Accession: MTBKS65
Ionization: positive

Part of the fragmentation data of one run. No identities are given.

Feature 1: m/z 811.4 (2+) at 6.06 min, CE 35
low abundance [<8%] | 308.2	439.2	456.3	667.0	671.1	723.5	728.5	737.9	764.1	794.1	801.8	994.3	995.4	1066.5	1166.5	1222.6	1223.5
less abundant [8-33%] | 666.1	681.0	722.7	727.7	787.9	788.6	793.1	1065.5	1164.6	1165.6	1221.6
abundant [>33%] | 680.1	736.3	737.0

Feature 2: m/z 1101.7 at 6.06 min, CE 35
low abundance [<8%] | 339.1	391.3	486.3	504.3	514.2	536.2	632.4	745.3	834.3	859.3	875.4	891.5	892.4	970.4	988.5
less abundant [8-33%] | 485.3	607.3	647.3	1043.4
abundant [>33%] | 665.3	1083.6

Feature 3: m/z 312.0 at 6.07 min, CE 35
low abundance [<8%] | 177.1	179.0	182.1	208.1	209.2	210.1	211.2	218.1	227.0	242.1	245.2	249.1
less abundant [8-33%] | 203.9	206.0	247.1	248.1	283.1
abundant [>33%] | 246.1	270.0	284.0

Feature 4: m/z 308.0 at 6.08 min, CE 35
low abundance [<8%] | 180.1	208.1
less abundant [8-33%] | 175.0	202.1	209.0	245.1
abundant [>33%] | 244.1	265.9	280.0

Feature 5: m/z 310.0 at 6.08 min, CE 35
low abundance [<8%] | 175.1	177.0	208.2	209.2	210.2	211.2	240.0	281.3
less abundant [8-33%] | 202.0	204.0	244.0	245.2	247.1
abundant [>33%] | 246.1	268.0	282.0

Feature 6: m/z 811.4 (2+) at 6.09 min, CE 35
low abundance [<8%] | 308.3	723.5	727.8	792.8	793.4	794.2	801.7	994.3	995.6	1065.5	1066.5	1166.5	1221.6	1222.6
less abundant [8-33%] | 666.1	679.8	680.5	722.6	737.5	788.1	1164.5	1165.6
abundant [>33%] | 736.6

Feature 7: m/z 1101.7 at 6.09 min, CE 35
low abundance [<8%] | 339.2	357.2	372.2	391.2	504.2	536.2	598.3	607.5	632.3	745.5	859.3	891.3	892.4	970.6	988.5
less abundant [8-33%] | 485.3	486.3	647.3	1043.5	1083.5
abundant [>33%] | 665.3

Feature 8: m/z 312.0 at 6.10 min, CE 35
low abundance [<8%] | 177.1	179.1	182.0	205.1	208.1	209.1	210.1	211.1	242.1	244.1	245.3	249.1	269.1	282.1
less abundant [8-33%] | 204.1	206.0	247.0	248.0	283.2
abundant [>33%] | 246.1	269.9	284.1

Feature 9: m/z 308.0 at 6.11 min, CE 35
low abundance [<8%] | 180.2	208.1	209.2	216.1	223.1	238.0
less abundant [8-33%] | 175.1	202.1	245.1
abundant [>33%] | 244.1	266.0	280.0

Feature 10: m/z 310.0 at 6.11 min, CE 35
low abundance [<8%] | 175.0	177.1	180.1	203.3	208.1	209.1	210.2	211.1	225.1	240.1
less abundant [8-33%] | 202.0	204.1	244.0	245.2	247.1
abundant [>33%] | 246.1	267.9	282.0

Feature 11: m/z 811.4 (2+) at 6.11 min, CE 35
low abundance [<8%] | 308.2	439.2	665.9	727.7	789.0	792.7	793.6	794.6	801.8	994.4	995.5	1065.5	1066.7	1164.0	1166.7	1221.7	1222.6	1223.5
less abundant [8-33%] | 666.5	681.0	722.8	737.4	788.2	1164.6	1165.6
abundant [>33%] | 680.1	736.6

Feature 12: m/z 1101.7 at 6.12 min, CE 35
low abundance [<8%] | 339.3	486.3	504.1	598.3	632.4	745.1	859.3	875.3	891.4	892.4	970.6	988.5	1044.0	1073.4
less abundant [8-33%] | 485.3	607.3	647.4	1043.4
abundant [>33%] | 665.3	1083.5

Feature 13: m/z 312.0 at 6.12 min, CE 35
low abundance [<8%] | 177.0	179.0	182.2	208.0	209.1	210.1	211.1	227.0	242.0	245.2	249.1
less abundant [8-33%] | 204.1	206.0	247.1	248.2	283.2
abundant [>33%] | 246.1	269.9	284.1

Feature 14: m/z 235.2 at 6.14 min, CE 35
low abundance [<8%] | 118.2
abundant [>33%] | 86.1

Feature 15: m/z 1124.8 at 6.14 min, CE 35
low abundance [<8%] | 864.6	995.6	1038.9	1067.7	1096.6	1107.7
less abundant [8-33%] | 1106.6
abundant [>33%] | 1066.5

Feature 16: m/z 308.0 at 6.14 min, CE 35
low abundance [<8%] | 180.1	216.1	223.0
less abundant [8-33%] | 175.1	202.0	208.1	209.1	245.1
abundant [>33%] | 244.1	266.0	280.0

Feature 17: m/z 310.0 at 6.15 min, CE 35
low abundance [<8%] | 177.0	180.1	209.2	211.2	218.3	240.1	292.1
less abundant [8-33%] | 202.1	204.0	244.0	245.1	247.2	268.0
abundant [>33%] | 246.1	282.0

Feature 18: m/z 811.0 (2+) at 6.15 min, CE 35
low abundance [<8%] | 308.2	456.3	538.2	609.4	626.3	666.9	727.8	728.6	773.4	788.9	793.2	794.0	801.5	994.6	995.6	1066.5	1166.5	1221.7	1222.6
less abundant [8-33%] | 666.0	679.8	680.5	722.7	737.4	788.1	1065.5	1164.6	1165.6
abundant [>33%] | 736.6

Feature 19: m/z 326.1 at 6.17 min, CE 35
low abundance [<8%] | 127.1	128.1	144.9	146.0	164.1	193.8	218.0	224.1	248.1	253.4	259.1	268.4	269.2	271.5
less abundant [8-33%] | 162.9	254.1	259.9	272.1	282.1	289.1	308.1
abundant [>33%] | 289.9

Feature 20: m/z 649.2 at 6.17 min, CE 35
abundant [>33%] | 306.9	323.8	414.7

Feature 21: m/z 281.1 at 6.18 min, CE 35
low abundance [<8%] | 152.1
abundant [>33%] | 217.1

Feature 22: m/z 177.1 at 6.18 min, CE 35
less abundant [8-33%] | 61.1
abundant [>33%] | 134.0

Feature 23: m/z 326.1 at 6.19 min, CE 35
low abundance [<8%] | 127.0	128.1	145.0	146.1	218.0	224.1	248.1	259.0	268.3	271.4
less abundant [8-33%] | 163.0	164.0	253.9	260.0	269.1	272.1	282.1	308.1
abundant [>33%] | 289.3	290.1

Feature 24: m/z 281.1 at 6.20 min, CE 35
low abundance [<8%] | 152.1
abundant [>33%] | 217.0

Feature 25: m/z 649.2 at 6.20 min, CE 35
less abundant [8-33%] | 411.0	450.8
abundant [>33%] | 195.2	291.3	551.1	616.4	631.1

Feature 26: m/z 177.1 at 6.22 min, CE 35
less abundant [8-33%] | 61.1
abundant [>33%] | 134.1

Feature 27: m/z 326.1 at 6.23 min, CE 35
low abundance [<8%] | 126.9	128.0	145.2	145.9	164.0	217.9	223.5	241.4	248.1	268.4	270.3
less abundant [8-33%] | 162.9	253.9	259.8	269.2	272.0	282.1	288.8	308.0
abundant [>33%] | 289.8

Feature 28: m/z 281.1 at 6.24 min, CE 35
low abundance [<8%] | 152.1
abundant [>33%] | 217.1

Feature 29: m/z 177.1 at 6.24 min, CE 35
less abundant [8-33%] | 61.1
abundant [>33%] | 134.1

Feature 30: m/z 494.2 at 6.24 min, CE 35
low abundance [<8%] | 313.5	314.2	331.3	331.9
less abundant [8-33%] | 475.8
abundant [>33%] | 152.1

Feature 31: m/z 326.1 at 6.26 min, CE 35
low abundance [<8%] | 127.1	145.2	146.1	162.9	164.0	212.2	213.3	229.1	248.0
less abundant [8-33%] | 254.0	259.2	260.1	268.1	270.2	272.1	308.0
abundant [>33%] | 269.1	282.0	289.8

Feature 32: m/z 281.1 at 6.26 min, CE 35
low abundance [<8%] | 152.1
abundant [>33%] | 217.1

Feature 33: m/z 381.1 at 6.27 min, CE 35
low abundance [<8%] | 201.2	246.4	363.0	363.7
less abundant [8-33%] | 219.0	290.5
abundant [>33%] | 312.0	313.0

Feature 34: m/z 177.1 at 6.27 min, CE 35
less abundant [8-33%] | 61.1
abundant [>33%] | 134.0

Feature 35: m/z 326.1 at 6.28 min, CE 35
low abundance [<8%] | 127.2	128.1	144.9	146.1	164.1	224.2	247.9	258.4	260.2	270.3	288.2
less abundant [8-33%] | 163.0	254.0	259.5	269.3	272.0	282.1	289.3	308.1
abundant [>33%] | 290.0

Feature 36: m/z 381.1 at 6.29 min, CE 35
low abundance [<8%] | 201.1	290.7	335.0	363.3
less abundant [8-33%] | 219.0
abundant [>33%] | 311.9	313.1

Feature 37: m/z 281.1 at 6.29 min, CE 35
low abundance [<8%] | 152.1
abundant [>33%] | 217.1

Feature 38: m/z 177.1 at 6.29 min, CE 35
less abundant [8-33%] | 61.2
abundant [>33%] | 134.1

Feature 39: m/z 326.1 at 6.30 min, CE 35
low abundance [<8%] | 126.9	145.0	145.9	212.4	213.2	218.0	224.0	226.1	236.1	247.0	248.1	258.7
less abundant [8-33%] | 128.1	163.0	164.0	254.1	259.8	268.2	270.3	282.2	308.0
abundant [>33%] | 269.2	272.1	289.4	290.1

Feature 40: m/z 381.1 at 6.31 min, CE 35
low abundance [<8%] | 134.4	160.0	205.1	209.1	291.6	319.1	325.0
less abundant [8-33%] | 201.0	217.1	335.3	337.2	363.1
abundant [>33%] | 219.2	290.8	312.1	313.1
